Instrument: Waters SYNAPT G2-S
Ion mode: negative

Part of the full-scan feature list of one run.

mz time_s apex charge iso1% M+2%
255.064 19 2.0e2 - - -
469.161 19 1.4e2 - - -
335.225 33 2.4e2 - - -
154.013 39 3.9e2 - - -
915.595 39 3.4e2 - - -
259.023 42 3.3e2 - - -
240.027 42 2.2e2 - - -
223.133 45 3.5e2 - - -
362.052 45 3.1e2 - - -
1017.658 45 2.9e2 1 83 -
489.302 45 2.5e2 - - -
223.028 45 2.0e2 - - -
180.923 45 1.8e2 - - -
290.038 48 4.1e2 - - -
241.047 48 3.4e2 - - -
279.089 48 3.1e2 - - -
230.040 48 2.9e2 - - -
963.650 48 2.6e2 - - -
116.921 48 2.5e2 - - -
189.056 48 2.4e2 - - -
197.992 48 1.9e2 - - -
313.105 48 1.8e2 - - -
377.086 51 2.7e2 - - -
311.224 51 1.8e2 - - -
238.073 51 1.8e2 - - -
239.018 51 1.7e2 - - -
323.168 54 4.0e2 - - -
310.176 54 3.6e2 - - -
160.892 54 2.7e2 - - -
338.066 54 2.6e2 - - -
275.168 54 2.5e2 - - -
395.261 54 2.3e2 - - -
159.894 54 2.2e2 - - -
792.496 54 2.2e2 - - -
158.892 54 1.9e2 - - -
254.926 54 1.7e2 - - -
297.020 54 1.7e2 - - -
162.893 57 3.8e2 - - -
410.162 57 3.6e2 - - -
616.235 57 3.5e2 - - -
